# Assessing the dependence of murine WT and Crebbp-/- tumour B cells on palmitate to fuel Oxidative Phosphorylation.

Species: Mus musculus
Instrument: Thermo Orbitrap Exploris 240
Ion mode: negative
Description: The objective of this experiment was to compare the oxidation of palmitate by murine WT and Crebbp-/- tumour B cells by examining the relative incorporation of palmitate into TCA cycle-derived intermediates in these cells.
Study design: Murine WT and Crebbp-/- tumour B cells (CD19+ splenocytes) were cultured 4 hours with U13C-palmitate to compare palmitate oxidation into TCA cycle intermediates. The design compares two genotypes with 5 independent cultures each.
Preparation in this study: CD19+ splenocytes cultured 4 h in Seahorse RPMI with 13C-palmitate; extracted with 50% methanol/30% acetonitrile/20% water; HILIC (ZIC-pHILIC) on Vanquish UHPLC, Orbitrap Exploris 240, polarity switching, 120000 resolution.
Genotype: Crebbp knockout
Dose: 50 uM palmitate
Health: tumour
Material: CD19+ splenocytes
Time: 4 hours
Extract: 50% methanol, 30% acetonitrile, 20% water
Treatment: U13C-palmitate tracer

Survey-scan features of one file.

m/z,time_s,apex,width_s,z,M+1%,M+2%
163.015,150,1.1e5,21,-,-,-
108.082,150,1.0e5,26,-,-,-
461.160,150,9.2e4,23,-,-,-
276.932,150,7.9e4,33,-,-,-
239.202,150,5.7e4,32,-,-,-
144.992,150,5.5e4,16,-,-,-
277.145,150,5.4e4,23,-,-,-
213.015,150,4.8e4,19,-,-,-
246.057,150,4.6e4,6,-,-,-
716.524,150,4.1e4,7,-,-,-
834.609,150,4.0e4,19,-,-,-
115.030,151,3.9e5,20,1,8,-
165.021,151,1.4e5,4,-,-,-
80.012,151,6.1e4,13,-,-,-
163.088,151,4.8e4,22,-,-,-
739.511,151,4.3e4,11,-,-,-
239.140,152,6.2e5,30,-,-,-
182.989,152,1.4e5,18,-,-,-
418.187,152,7.5e4,15,-,-,-
317.139,152,6.1e4,13,-,-,-
273.076,152,6.0e4,17,-,-,-
188.952,152,5.5e4,5,-,-,-
197.958,152,5.2e4,26,-,-,-
365.088,152,5.1e4,18,-,-,-
810.609,152,5.0e4,17,-,-,-
149.001,152,4.7e4,7,-,-,-
149.072,152,4.6e4,25,-,-,-
763.561,153,6.2e5,9,1,46,12
311.169,153,5.9e5,18,1,21,-
154.041,153,5.2e5,264,-,-,-
140.025,153,4.1e5,294,1,12,-
339.200,153,3.0e5,16,-,-,-
154.087,153,2.8e5,7,-,-,-
269.103,153,2.1e5,13,-,-,-
325.156,153,1.6e5,14,1,21,-
328.156,153,1.6e5,18,1,21,-
873.671,153,1.5e5,14,1,65,-
342.135,153,1.4e5,16,-,-,-
871.655,153,1.2e5,8,1,57,-
194.119,153,1.2e5,12,-,-,-
221.155,153,7.8e4,16,-,-,-
247.137,153,7.0e4,9,-,-,-
243.160,153,6.6e4,13,-,-,-
210.077,153,6.3e4,10,-,-,-
267.109,153,5.9e4,10,-,-,-
138.988,153,4.7e4,26,-,-,-
789.527,153,4.7e4,16,-,-,-
184.991,153,4.2e4,4,-,-,-
325.184,154,6.4e5,15,1,20,-
381.203,154,6.2e5,17,-,-,-
214.135,154,2.6e5,20,-,-,-
795.668,154,1.2e5,8,-,-,-
235.121,154,1.1e5,20,-,-,-
779.614,154,9.4e4,9,-,-,-
258.968,154,8.1e4,4,-,-,-
261.113,154,7.6e4,23,-,-,-
201.150,154,7.5e4,7,-,-,-
314.140,154,6.8e4,14,-,-,-
761.545,154,6.0e4,7,-,-,-
332.065,154,6.0e4,12,-,-,-
166.994,154,5.9e4,65,-,-,-
752.560,154,5.5e4,18,-,-,-
795.558,154,5.1e4,30,-,-,-
282.995,154,4.8e4,32,-,-,-
832.607,154,4.6e4,16,-,-,-
269.176,154,4.6e4,10,-,-,-
751.548,154,4.6e4,15,-,-,-
838.560,154,4.2e4,46,-,-,-
115.004,154,5.8e5,65,-,-,-
386.182,154,4.3e5,9,1,24,-
179.989,154,2.6e5,13,-,-,-
297.153,154,2.5e5,15,-,-,-
112.986,154,2.4e5,16,-,-,-
252.135,154,2.2e5,6,-,-,-
219.114,154,1.3e5,11,-,-,-
497.167,154,1.3e5,5,-,-,-
307.166,154,1.2e5,21,-,-,-
79.957,154,1.1e5,36,-,-,-
262.145,154,8.7e4,16,-,-,-
210.114,154,8.5e4,17,-,-,-
448.212,154,7.0e4,5,-,-,-
872.599,154,4.9e4,17,-,-,-
339.254,154,4.2e4,18,-,-,-
129.019,155,7.6e5,20,-,-,-
242.176,155,6.7e5,4,-,-,-
570.341,155,6.4e5,4,1,31,-
436.283,155,5.6e5,4,-,-,-
437.267,155,5.5e5,4,-,-,-
297.134,155,4.2e5,4,-,-,-
464.315,155,3.9e5,5,1,21,-
241.072,155,3.9e5,5,-,-,-
227.093,155,3.8e5,6,-,-,-
248.080,155,3.7e5,6,-,-,-
223.061,155,3.4e5,6,-,-,-
661.387,155,3.2e5,6,-,-,-
225.077,155,2.4e5,6,-,-,-
478.294,155,2.2e5,4,-,-,-
193.051,155,2.2e5,6,-,-,-
254.103,155,2.0e5,6,-,-,-
165.021,155,1.8e5,6,-,-,-
265.148,155,1.7e5,18,-,-,-
524.278,155,1.6e5,4,-,-,-
116.929,155,1.4e5,14,-,-,-
83.025,155,1.3e5,6,-,-,-
239.093,155,1.3e5,14,-,-,-
211.098,155,1.2e5,6,-,-,-
271.287,155,1.1e5,7,-,-,-
162.031,155,1.0e5,10,-,-,-
240.143,155,9.3e4,15,-,-,-
255.088,155,7.7e4,7,-,-,-
241.108,155,7.4e4,11,-,-,-
190.016,155,5.9e4,20,-,-,-
293.151,155,5.6e4,7,-,-,-
164.035,155,4.3e4,18,-,-,-
358.130,155,3.9e4,12,-,-,-
226.109,156,7.6e5,3,-,-,-
409.236,156,6.7e5,4,-,-,-
171.103,156,6.6e5,14,1,14,-
143.071,156,6.3e5,4,-,-,-
199.098,156,5.9e5,4,-,-,-
113.061,156,5.5e5,3,-,-,-
134.047,156,4.8e5,4,-,-,-
542.346,156,4.6e5,4,-,-,-
438.299,156,4.4e5,3,-,-,-
199.061,156,4.3e5,4,-,-,-
224.093,156,4.3e5,4,-,-,-
152.986,156,4.2e5,3,-,-,-
599.321,156,4.1e5,4,-,-,-
99.045,156,3.8e5,4,-,-,-
260.129,156,3.4e5,4,-,-,-
213.077,156,3.4e5,5,-,-,-
201.077,156,2.9e5,5,-,-,-
185.118,156,2.8e5,21,-,-,-
205.051,156,2.8e5,5,-,-,-
173.046,156,2.6e5,5,-,-,-
197.082,156,2.5e5,4,-,-,-
187.061,156,2.5e5,5,-,-,-
241.145,156,2.4e5,7,-,-,-
127.076,156,2.4e5,9,-,-,-
187.134,156,2.2e5,4,-,-,-
435.252,156,2.1e5,4,-,-,-
185.046,156,2.0e5,6,-,-,-
187.097,156,2.0e5,5,-,-,-
181.087,156,1.8e5,4,-,-,-
213.113,156,1.8e5,14,-,-,-
215.092,156,1.8e5,6,-,-,-
177.056,156,1.8e5,7,-,-,-
258.114,156,1.6e5,5,-,-,-
397.198,156,1.5e5,4,-,-,-
169.123,156,1.5e5,25,-,-,-
165.058,156,1.5e5,28,-,-,-
169.087,156,1.5e5,4,-,-,-
94.030,156,1.5e5,5,-,-,-
173.082,156,1.5e5,5,-,-,-
223.109,156,1.4e5,6,-,-,-
201.113,156,1.3e5,6,-,-,-
317.124,156,1.3e5,5,-,-,-
152.072,156,1.3e5,10,-,-,-
168.067,156,1.3e5,11,-,-,-
163.077,156,1.3e5,6,-,-,-
275.093,156,1.2e5,14,-,-,-
215.129,156,1.2e5,11,-,-,-
198.077,156,1.2e5,4,-,-,-
175.098,156,1.2e5,3,-,-,-
179.035,156,1.2e5,15,-,-,-
196.098,156,1.1e5,4,-,-,-
243.124,156,1.1e5,7,-,-,-
298.130,156,1.1e5,5,-,-,-
228.205,156,1.0e5,6,-,-,-
127.040,156,1.0e5,6,-,-,-
240.088,156,9.7e4,7,-,-,-
111.045,156,9.3e4,7,-,-,-
151.040,156,9.1e4,6,-,-,-
225.044,156,8.5e4,10,-,-,-
229.072,156,8.1e4,7,-,-,-
270.098,156,7.6e4,11,-,-,-
168.030,156,7.1e4,23,-,-,-
221.082,156,7.0e4,9,-,-,-
167.071,156,6.0e4,10,-,-,-
209.046,157,6.3e5,4,-,-,-
357.062,157,3.8e5,3,-,-,-
143.035,157,3.5e5,5,-,-,-
481.749,157,3.3e5,4,-,-,-
468.239,157,3.0e5,5,2,57,-
129.056,157,2.6e5,5,-,-,-
194.997,157,2.3e5,252,-,-,-
243.087,157,2.2e5,5,-,-,-
186.113,157,1.7e5,4,-,-,-
283.008,157,1.6e5,3,-,-,-
156.067,157,1.5e5,5,-,-,-
159.066,157,1.5e5,6,-,-,-
470.254,157,1.1e5,3,-,-,-
226.929,157,9.9e4,6,-,-,-
133.051,157,9.4e4,3,-,-,-
166.041,157,8.8e4,6,-,-,-
169.051,157,7.4e4,14,-,-,-
211.010,157,6.3e4,23,-,-,-
91.030,157,5.2e4,33,-,-,-
72.993,157,4.6e4,14,-,-,-
137.036,158,1.8e5,4,-,-,-
605.258,158,1.3e5,6,-,-,-
74.025,158,1.2e5,12,-,-,-
203.056,158,8.4e4,6,-,-,-
372.126,159,2.0e5,5,-,-,-
106.041,159,1.2e5,18,-,-,-
245.057,159,5.0e4,7,-,-,-
420.170,159,4.8e4,12,-,-,-
553.426,159,4.4e4,6,-,-,-
454.317,160,2.5e5,12,1,31,-
136.991,160,1.5e5,9,-,-,-
255.032,160,4.2e4,9,-,-,-
180.005,161,5.4e4,6,-,-,-
166.058,161,4.7e4,13,-,-,-
213.012,162,3.8e5,10,2,22,-
165.021,162,1.1e5,75,-,-,-
254.698,163,1.1e5,13,-,-,-
427.031,163,4.7e4,9,-,-,-
204.067,163,4.1e4,7,-,-,-
357.047,164,1.9e5,11,-,-,-
237.124,166,7.8e5,7,-,-,-
165.058,167,1.1e5,20,-,-,-
90.019,167,4.8e4,21,-,-,-
185.112,167,4.0e4,219,-,-,-
167.054,168,7.2e4,213,-,-,-
180.058,169,5.3e5,5,-,-,-
200.002,170,6.3e4,7,-,-,-
179.035,171,8.8e4,12,-,-,-
312.011,171,6.5e4,49,-,-,-
115.007,172,4.2e4,220,-,-,-
426.286,173,4.2e5,21,1,30,-
207.066,173,5.1e4,20,-,-,-
355.098,174,2.4e5,59,-,-,-
290.029,174,7.4e4,60,-,-,-
166.050,174,6.4e4,19,-,-,-
74.025,175,1.0e5,9,-,-,-
395.090,175,5.0e4,43,-,-,-
185.013,176,6.1e4,8,-,-,-
134.061,176,5.7e4,11,-,-,-
155.002,176,4.9e4,10,-,-,-
136.068,176,4.4e4,10,-,-,-
80.965,177,7.2e5,6,-,-,-
166.050,177,5.9e4,18,-,-,-
399.124,178,4.9e4,59,-,-,-
429.191,178,4.0e4,12,-,-,-
159.066,179,3.3e5,7,-,-,-
110.976,179,1.4e5,8,-,-,-
272.019,180,8.7e4,61,-,-,-
237.091,181,6.5e5,31,-,-,-
168.025,181,3.2e5,5,-,-,-
207.087,182,8.0e4,10,-,-,-
180.034,184,4.0e4,28,-,-,-
79.957,185,9.8e4,16,-,-,-
89.024,186,5.2e5,11,-,-,-
134.047,186,9.5e4,12,-,-,-
377.106,190,7.1e4,10,-,-,-
339.983,190,5.0e4,10,-,-,-
166.050,191,5.5e4,20,-,-,-
82.954,191,5.3e4,9,-,-,-
165.058,192,1.1e5,5,-,-,-
116.035,192,3.9e4,47,-,-,-
220.101,193,4.0e4,9,-,-,-
237.091,194,6.2e5,6,-,-,-
80.965,195,7.2e5,11,-,-,-
91.031,195,1.1e5,6,-,-,-
196.029,196,1.5e5,11,-,-,-
220.179,196,4.5e4,225,-,-,-
91.031,198,1.7e5,4,-,-,-
220.936,198,7.1e4,62,-,-,-
181.051,200,6.8e5,12,1,12,-
505.151,201,4.0e4,60,-,-,-
166.050,203,6.6e4,56,-,-,-
130.051,203,5.0e4,40,-,-,-
146.046,203,4.6e4,18,-,-,-
74.025,204,1.1e5,26,-,-,-
166.050,206,5.6e4,26,-,-,-
378.146,207,7.6e4,67,-,-,-
302.001,207,7.6e4,23,-,-,-
165.058,208,9.7e4,15,-,-,-
491.991,208,6.4e4,54,-,-,-
297.058,209,7.9e4,14,-,-,-
154.947,210,7.8e4,53,-,-,-
102.020,210,5.1e4,22,-,-,-
83.036,210,4.0e4,6,-,-,-
288.986,210,4.0e4,19,-,-,-
92.035,210,1.3e5,21,-,-,-
343.063,210,1.1e5,28,-,-,-
469.012,210,4.2e4,38,-,-,-
187.042,211,6.2e5,4,-,-,-
172.958,211,3.9e5,53,-,-,-
199.038,211,1.5e5,16,-,-,-
165.058,211,1.1e5,5,-,-,-
79.957,211,7.5e4,16,-,-,-
232.925,211,7.2e4,37,-,-,-
166.050,212,5.9e4,65,-,-,-
173.958,212,4.2e4,56,-,-,-
411.090,213,5.3e4,31,-,-,-
380.186,213,5.2e4,61,-,-,-
375.159,215,3.9e4,9,-,-,-
80.965,216,7.1e5,21,-,-,-
148.062,216,4.0e4,11,-,-,-
338.037,217,8.9e4,8,-,-,-
147.045,218,7.9e4,12,-,-,-
454.150,220,7.3e4,9,-,-,-
111.020,221,1.3e5,14,-,-,-
243.062,222,3.2e5,11,1,23,15
481.161,222,6.2e4,15,1,29,-
106.041,224,1.5e5,4,-,-,-
189.004,224,6.7e4,30,-,-,-
462.120,224,3.9e4,12,-,-,-
80.965,224,6.9e5,16,-,-,-
484.164,224,1.3e5,10,-,-,-
74.025,224,1.0e5,36,-,-,-
251.032,225,2.4e5,12,-,-,-
91.040,225,2.2e5,18,-,-,-
444.199,225,1.9e5,19,-,-,-
339.927,225,1.3e5,11,-,-,-
165.058,225,1.1e5,8,1,20,-
473.038,225,5.4e4,8,-,-,-
309.068,225,4.9e4,9,-,-,-
455.027,225,4.3e4,9,-,-,-
146.966,226,4.2e5,9,-,-,-
209.949,226,8.7e4,7,-,-,-
236.005,226,6.9e4,18,-,-,-
357.938,226,4.9e4,11,-,-,-
338.931,226,4.2e4,8,-,-,-
300.120,226,3.9e4,18,-,-,-
235.954,227,2.6e5,18,-,-,-
533.157,227,5.2e4,9,-,-,-
695.252,227,4.8e4,9,-,-,-
291.024,227,4.7e4,11,-,-,-
449.182,227,4.7e4,9,-,-,-
313.931,228,1.3e5,17,-,-,-
445.202,228,5.3e4,14,-,-,-
128.035,229,4.8e5,49,-,-,-
322.069,230,1.4e5,13,-,-,-
152.002,237,2.4e5,12,-,-,-
360.071,237,1.5e5,17,1,14,-
106.041,237,1.5e5,9,-,-,-
135.031,238,1.3e5,11,-,-,-
165.058,238,1.1e5,9,-,-,-
346.119,238,6.5e4,11,-,-,-
126.905,239,2.2e5,15,-,-,-
449.183,239,1.6e5,17,-,-,-
79.958,239,8.1e4,30,-,-,-
619.302,239,5.2e4,16,-,-,-
426.135,240,1.6e5,20,-,-,-
489.034,240,1.5e5,16,-,-,-
427.103,240,8.7e4,13,-,-,-
299.066,240,6.4e4,19,-,-,-
630.130,240,6.2e4,19,1,35,-
681.249,240,4.2e4,18,-,-,-
475.190,241,3.1e5,12,1,20,-
450.175,241,9.4e4,17,-,-,-
419.042,241,7.2e4,15,-,-,-
299.092,241,5.1e4,14,-,-,-
686.278,241,4.0e4,13,-,-,-
497.172,242,2.3e5,13,1,20,9
455.064,242,3.9e4,23,-,-,-
259.073,243,4.7e5,19,1,9,5
130.042,243,2.0e5,10,-,-,-
437.053,243,8.6e4,19,-,-,-
238.091,243,5.6e4,15,-,-,-
80.965,244,7.5e5,12,-,-,-
659.267,244,1.3e5,18,1,27,-
165.058,244,1.2e5,12,-,-,-
515.030,244,6.9e4,15,-,-,-
470.161,244,5.1e4,19,-,-,-
238.088,245,6.4e4,15,-,-,-
708.260,245,5.9e4,11,-,-,-
455.182,245,4.0e4,14,-,-,-
237.081,245,3.9e4,24,-,-,-
237.101,246,5.4e4,8,-,-,-
237.086,247,1.8e5,12,-,-,-
388.116,249,7.4e4,17,-,-,-
156.013,250,7.6e4,16,-,-,-
80.965,251,7.0e5,14,-,-,-
111.020,251,9.9e4,18,-,-,-
140.986,251,9.6e4,12,-,-,-
113.027,251,4.1e4,13,-,-,-
155.010,251,2.0e5,15,-,-,-
112.023,251,4.6e4,13,-,-,-
150.017,251,4.6e4,21,-,-,-
132.049,252,1.1e5,20,-,-,-
317.079,252,1.1e5,19,-,-,-
158.020,252,6.9e4,15,-,-,-
550.211,252,4.4e4,22,-,-,-
339.123,253,2.8e5,18,1,17,12
131.045,253,1.2e5,20,-,-,-
379.978,253,6.8e4,13,-,-,-
302.052,253,4.1e4,14,-,-,-
302.001,255,6.7e5,18,1,8,11
279.060,255,4.1e4,11,-,-,-
305.011,255,4.0e4,13,-,-,-
131.091,256,8.5e4,16,-,-,-
133.052,256,5.9e4,17,-,-,-
303.000,256,5.4e4,17,-,-,-
237.124,259,6.9e5,65,-,-,-
217.083,259,1.6e5,18,-,-,-
166.051,259,5.1e4,11,-,-,-
166.057,262,1.0e5,4,-,-,-
